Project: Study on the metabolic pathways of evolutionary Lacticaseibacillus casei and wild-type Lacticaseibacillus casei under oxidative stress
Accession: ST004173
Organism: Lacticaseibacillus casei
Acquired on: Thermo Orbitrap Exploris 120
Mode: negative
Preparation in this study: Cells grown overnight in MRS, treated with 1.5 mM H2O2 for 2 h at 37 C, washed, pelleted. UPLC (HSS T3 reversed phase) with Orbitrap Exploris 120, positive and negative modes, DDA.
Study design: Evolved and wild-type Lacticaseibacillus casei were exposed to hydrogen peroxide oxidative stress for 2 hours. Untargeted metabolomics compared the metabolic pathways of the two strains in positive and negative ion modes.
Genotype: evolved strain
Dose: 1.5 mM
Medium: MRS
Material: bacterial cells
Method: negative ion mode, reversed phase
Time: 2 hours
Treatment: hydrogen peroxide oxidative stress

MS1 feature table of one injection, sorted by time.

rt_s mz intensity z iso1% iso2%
284 89.024 1.4e7 - - -
286 89.024 1.4e7 1 4 -
286 453.286 5.5e6 1 30 6
287 221.082 2.0e7 1 13 1
288 89.024 1.4e7 - - -
294 100.934 2.2e7 - - -
297 311.169 5.6e6 1 19 5
299 313.239 3.5e7 1 20 2
303 293.176 9.1e6 1 20 2
305 116.929 5.2e7 - - -
305 216.854 9.8e6 - - -
305 311.223 9.7e6 1 22 2
307 329.234 3.8e6 1 21 4
310 144.924 1.2e7 - - -
310 134.895 4.8e6 - - -
311 227.108 4.3e6 1 19 -
315 313.239 3.5e7 1 20 2
317 116.929 5.3e7 1 0 -
318 101.934 3.9e6 1 7 -
319 483.273 3.8e6 1 26 -
320 117.929 6.4e6 - - -
321 116.929 5.5e7 1 0 1
321 134.895 7.6e6 - - -
322 101.934 4.0e6 - - -
328 101.934 4.0e6 - - -
331 315.254 2.9e7 1 20 2
338 269.155 1.4e7 1 20 2
338 873.101 3.8e6 1 43 12
341 101.934 4.9e6 1 7 -
343 295.228 6.7e6 1 20 2
346 100.934 4.5e7 - - -
346 89.024 6.1e6 - - -
347 197.808 2.7e7 - - -
347 195.811 2.2e7 - - -
347 199.805 1.3e7 - - -
347 101.934 5.1e6 - - -
353 101.934 4.9e6 - - -
355 89.024 5.5e6 - - -
356 325.184 1.0e7 1 23 2
357 101.934 4.9e6 - - -
358 101.934 4.9e6 - - -
361 101.934 7.0e6 - - -
361 89.024 5.3e6 - - -
362 116.929 3.9e7 1 0 3
362 101.934 7.6e6 1 6 -
362 100.934 6.5e7 1 0 3
362 144.924 3.0e7 - - -
362 134.895 6.2e6 - - -
362 283.170 3.8e7 1 22 2
363 101.934 6.0e6 - - -
364 311.202 4.1e7 1 23 3
364 89.024 4.8e6 - - -
366 250.145 8.7e6 1 16 -
367 101.934 5.8e6 - - -
369 299.259 2.0e7 1 20 3
369 101.934 6.3e6 1 6 -
371 89.024 4.3e6 - - -
373 89.024 4.2e6 - - -
374 101.934 6.5e6 1 6 -
375 89.024 4.2e6 - - -
375 101.934 6.2e6 - - -
380 89.024 4.1e6 - - -
380 101.934 7.2e6 - - -
381 89.024 3.8e6 - - -
382 89.024 3.9e6 - - -
386 356.187 7.7e6 1 24 4
387 116.929 3.7e7 - - -
387 101.934 7.8e6 - - -
388 325.217 1.9e7 1 23 3
389 145.924 3.8e6 - - -
389 89.024 3.6e6 - - -
390 112.986 4.1e6 - - -
390 145.924 3.9e6 - - -
390 98.939 3.8e6 - - -
391 351.203 6.1e6 1 20 6
391 363.203 1.1e7 1 25 6
392 98.939 3.9e6 - - -
393 145.924 3.9e6 - - -
393 101.934 8.2e6 - - -
397 101.934 8.4e6 - - -
397 145.924 4.1e6 - - -
398 101.934 8.6e6 - - -
398 112.986 4.3e6 - - -
398 145.924 4.2e6 - - -
400 145.924 3.7e6 - - -
402 98.939 3.8e6 - - -
403 101.934 8.4e6 - - -
403 339.233 5.8e6 1 25 5
403 116.929 3.5e7 - - -
403 112.986 4.3e6 - - -
405 145.924 4.1e6 - - -
405 98.939 4.0e6 - - -
406 101.934 8.7e6 1 6 -
407 145.924 4.1e6 - - -
407 98.939 3.9e6 - - -
409 101.934 9.2e6 1 6 -
410 100.934 7.7e7 - - -
410 145.924 4.3e6 - - -
410 98.939 4.1e6 - - -
412 145.924 4.2e6 - - -
416 145.924 5.6e6 - - -
416 98.939 6.3e6 - - -
416 116.929 5.0e7 1 0 3
416 101.934 1.6e7 1 5 -
417 312.836 6.1e6 1 25 7
417 102.932 4.3e6 - - -
417 116.929 5.0e7 - - -
417 145.924 7.6e6 1 11 2
417 132.924 5.7e6 - - -
418 100.934 1.5e8 - - -
418 144.924 6.4e7 1 1 1
418 115.921 2.4e7 1 11 24
418 101.934 1.7e7 1 5 1
418 98.939 7.5e6 - - -
418 379.158 1.5e7 1 29 4
418 136.892 7.1e6 - - -
418 134.895 2.3e7 - - -
420 369.205 1.5e8 1 22 37
420 379.234 6.4e8 1 26 6
420 333.229 1.4e8 1 21 6
420 100.934 1.1e8 - - -
420 101.934 1.2e7 - - -
421 433.154 8.0e6 1 35 12
421 102.932 3.7e6 - - -
422 132.924 3.7e6 - - -
424 101.934 1.1e7 1 1 -
425 98.939 4.7e6 - - -
425 145.924 4.7e6 - - -
427 98.939 4.2e6 - - -
428 98.939 4.2e6 - - -
430 101.934 9.5e6 1 6 -
431 98.939 4.7e6 - - -
431 101.934 1.0e7 - - -
431 145.924 4.6e6 - - -
432 383.190 4.2e6 1 30 -
433 98.939 4.6e6 - - -
435 98.939 4.2e6 - - -
436 101.934 9.0e6 - - -
436 98.939 4.1e6 - - -
438 101.934 8.7e6 - - -
439 265.148 6.1e6 - - -
439 145.924 3.9e6 - - -
442 340.860 1.0e7 1 6 74
442 146.924 7.0e6 1 3 41
442 192.929 6.5e6 1 4 42
442 102.934 4.0e6 - - -
444 89.024 3.8e6 - - -
445 174.956 9.5e6 - - -
445 246.887 4.6e6 - - -
447 118.927 4.1e6 - - -
447 89.024 4.9e6 - - -
448 297.733 4.2e6 1 13 52
448 114.934 8.8e6 - - -
448 134.895 9.5e6 - - -
448 101.934 4.9e6 - - -
448 214.859 3.9e6 1 11 7
449 116.929 1.9e8 1 0 3
449 216.854 3.8e7 - - -
449 117.929 2.1e7 - - -
449 217.854 8.5e6 - - -
449 234.820 7.7e6 - - -
449 115.921 6.1e6 - - -
449 200.859 4.9e6 - - -
449 112.986 1.6e7 1 2 1
449 316.779 5.8e6 1 36 22
450 118.927 3.7e6 - - -
456 89.024 7.9e6 - - -
457 89.024 8.2e6 - - -
459 116.929 1.6e7 - - -
459 89.024 8.7e6 - - -
465 89.024 1.0e7 - - -
470 89.024 1.2e7 - - -
477 89.024 1.5e7 - - -
